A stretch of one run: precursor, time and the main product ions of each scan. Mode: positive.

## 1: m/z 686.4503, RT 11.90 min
135.0016 1
394.2436 2
423.2684 2
438.2785 1
452.2855 1
563.4674 1
670.7839 5
671.1237 3
671.4513 2
671.7823 2
683.4358 2
686.4500 100

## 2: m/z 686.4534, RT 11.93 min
481.2993 2
510.3323 1
559.5110 1
615.5007 2
616.4861 1
616.5256 1
670.7874 4
671.1164 4
671.4520 2
671.7764 2
683.3755 1
683.4347 2
684.4357 1
686.4518 100

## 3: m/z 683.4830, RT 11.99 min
351.2223 4
394.2459 5
409.2693 6
438.2936 8
447.2896 5
475.2919 5
559.5184 5
615.4980 100
616.5011 42
617.5007 11
621.4270 5
670.7986 6
671.1174 11
681.8036 5

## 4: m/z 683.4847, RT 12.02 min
351.2231 11
380.2383 10
380.7440 15
389.2502 11
438.2896 25
467.8125 12
563.3807 12
583.4016 11
615.4985 100
616.5025 55
617.5087 12
670.7813 13
671.1163 18
680.4442 12

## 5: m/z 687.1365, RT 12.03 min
380.2458 1
438.2846 2
496.3322 1
615.4895 1
616.5078 2
617.4998 1
670.7870 1
671.1144 2
679.4607 2
680.4644 1
684.4434 1
685.3514 1
685.4369 9
687.1370 100

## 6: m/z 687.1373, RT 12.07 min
135.0021 1
389.2542 1
447.2975 1
452.2864 1
467.3149 1
525.3566 1
554.3699 1
615.5042 2
616.5037 2
617.5054 2
621.4160 1
679.4573 1
685.4343 8
687.1371 100

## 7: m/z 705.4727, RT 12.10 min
641.5093 19
686.7982 22
687.1304 17
687.4672 10
705.4669 100

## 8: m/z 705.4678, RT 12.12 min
481.3041 4
641.5135 12
642.5359 5
686.8080 12
687.1332 12
687.7985 4
690.1188 3
690.7992 7
705.4674 100

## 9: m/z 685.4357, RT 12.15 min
438.2967 14
467.3246 13
615.4916 63
616.4962 31
683.4345 15
685.4390 100

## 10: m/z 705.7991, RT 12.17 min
417.2466 2
481.3059 2
510.3215 2
641.5151 11
642.5167 3
686.8060 4
687.1304 3
690.1347 7
690.4680 4
690.7867 2
691.1444 3
705.8010 100

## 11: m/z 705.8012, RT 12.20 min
417.2528 2
481.3104 2
641.4647 2
641.5150 5
642.5162 2
686.8043 2
690.1274 5
690.4625 4
690.8077 2
705.7994 100

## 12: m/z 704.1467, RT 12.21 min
510.3201 24
641.5173 30
690.1304 100
690.4695 54

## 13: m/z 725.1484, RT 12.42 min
685.4325 14
686.4406 4
704.4683 3
706.1463 10
706.4797 10
706.8242 7
707.1479 8
707.4579 6
725.1483 100

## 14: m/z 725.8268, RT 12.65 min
135.0017 3
409.2624 2
467.8151 2
554.3730 2
617.5099 3
685.4288 6
686.4493 3
705.7770 3
725.8301 100

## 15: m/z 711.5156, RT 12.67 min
90.9775 5
643.5264 100
644.5306 38
645.5331 12

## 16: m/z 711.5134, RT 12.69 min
90.9759 6
327.2227 3
643.5272 100
644.5302 42
645.5374 10

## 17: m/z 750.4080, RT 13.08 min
709.3798 100
710.3856 43
711.3804 50
712.3823 17

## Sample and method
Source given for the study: food metagenome
Mass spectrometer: maXis
Study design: A broad survey of food and beverage samples (plant, animal, fungal, complex foods and drinks) profiled by untargeted LC-MS/MS after a standard ethanol extraction. The design is a reference catalogue of many food types rather than a controlled intervention.
Sample: extract: ethanol-water (19:1); method: C18 reverse phase UHPLC, ESI positive, Bruker maXis impact HD; material: Beef_steaks_and_meat_raw; setting: solid material, frozen
Title: GFOP - Food - Beverage - Data set 1
MassIVE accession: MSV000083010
